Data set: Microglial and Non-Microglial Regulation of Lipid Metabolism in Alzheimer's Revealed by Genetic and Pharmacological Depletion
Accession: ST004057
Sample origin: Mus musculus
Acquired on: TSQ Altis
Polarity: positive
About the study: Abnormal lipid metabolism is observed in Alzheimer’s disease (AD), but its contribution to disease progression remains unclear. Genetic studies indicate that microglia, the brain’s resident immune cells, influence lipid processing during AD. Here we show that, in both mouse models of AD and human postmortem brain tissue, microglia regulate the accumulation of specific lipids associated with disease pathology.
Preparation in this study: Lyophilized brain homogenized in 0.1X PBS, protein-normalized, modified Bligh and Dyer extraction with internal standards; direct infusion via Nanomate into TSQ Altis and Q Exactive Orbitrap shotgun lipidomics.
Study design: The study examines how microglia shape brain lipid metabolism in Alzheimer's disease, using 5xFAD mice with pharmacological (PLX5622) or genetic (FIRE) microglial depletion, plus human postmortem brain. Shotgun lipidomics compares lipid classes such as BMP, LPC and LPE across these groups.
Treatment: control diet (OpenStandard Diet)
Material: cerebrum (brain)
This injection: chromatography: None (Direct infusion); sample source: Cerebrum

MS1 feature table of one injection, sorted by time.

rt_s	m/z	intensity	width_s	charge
587	649.2	1.9e5	17	-
587	929.5	1.7e5	20	-
587	610.4	1.6e5	138	-
587	640.2	1.5e5	141	-
587	617.7	1.5e5	142	-
587	932.0	1.4e5	17	-
588	677.0	2.4e5	38	-
588	727.7	2.4e5	142	-
588	617.2	2.1e5	173	-
588	572.4	1.9e5	8	-
588	968.7	1.9e5	22	-
588	678.1	1.8e5	149	-
588	665.6	1.8e5	13	-
588	546.5	1.7e5	149	-
588	568.4	1.7e5	146	-
588	704.9	1.3e5	10	-
590	717.3	2.5e5	23	-
590	552.3	2.0e5	138	-
590	926.6	1.9e5	23	-
590	971.6	1.8e5	20	-
590	729.1	1.8e5	140	-
590	998.9	1.8e5	143	-
590	907.5	1.6e5	23	-
591	733.8	2.5e5	8	-
591	689.6	2.1e5	14	-
591	598.6	2.1e5	152	-
591	565.0	2.1e5	21	-
591	971.3	2.0e5	141	-
591	557.1	2.0e5	144	-
591	919.9	1.9e5	12	-
591	581.2	1.7e5	138	-
591	959.7	1.7e5	162	-
591	625.8	1.6e5	13	-
591	993.6	1.5e5	144	-
591	591.0	1.4e5	16	-
591	634.5	1.4e5	137	-
591	978.0	1.4e5	13	-
591	949.4	1.3e5	8	-
591	606.5	1.3e5	7	-
591	420.2	1.2e5	21	-
592	911.7	2.0e5	10	-
592	864.2	1.9e5	131	-
592	874.4	1.9e5	20	-
592	541.9	1.8e5	8	-
592	614.7	1.8e5	25	-
592	659.6	1.7e5	132	-
592	966.4	1.6e5	148	-
592	973.5	1.6e5	131	-
592	963.4	1.5e5	133	-
592	663.9	1.5e5	137	-
593	914.4	2.3e5	8	-
593	629.2	2.2e5	150	-
593	870.0	2.1e5	141	-
593	994.7	1.8e5	137	-
593	985.5	1.6e5	139	-
593	473.1	1.4e5	13	-
593	590.4	1.3e5	136	-
593	952.1	1.2e5	10	-
593	482.2	1.1e5	12	-
595	689.2	2.5e5	130	-
595	639.4	2.1e5	145	-
595	969.2	1.9e5	131	-
595	615.3	1.9e5	134	-
595	636.4	1.7e5	131	-
595	954.7	1.6e5	148	-
595	650.4	1.6e5	14	-
595	587.1	1.4e5	10	-
595	619.2	1.4e5	131	-
595	989.5	1.4e5	135	-
595	584.4	1.4e5	130	-
595	555.2	1.2e5	142	-
596	623.2	2.4e5	131	-
596	925.3	2.2e5	146	-
596	930.5	1.9e5	137	1
596	457.2	1.8e5	27	-
596	927.6	1.8e5	147	-
596	657.5	1.7e5	132	-
596	974.7	1.7e5	135	-
596	612.4	1.7e5	133	-
596	910.6	1.7e5	138	-
596	908.0	1.6e5	140	-
596	944.7	1.6e5	129	-
596	980.4	1.6e5	129	-
596	545.7	1.6e5	139	-
596	978.9	1.5e5	10	-
596	982.8	1.4e5	7	-
596	646.5	1.2e5	135	-
597	733.5	2.5e5	134	-
597	896.1	2.4e5	129	-
597	727.0	2.3e5	142	-
597	551.0	2.1e5	135	-
597	866.2	2.1e5	137	-
597	718.6	2.0e5	139	-
597	597.2	2.0e5	143	-
597	716.5	2.0e5	130	-
597	667.5	2.0e5	8	-
597	887.6	1.9e5	129	-
597	599.5	1.9e5	144	-
597	611.2	1.9e5	162	-
597	917.1	1.8e5	127	-
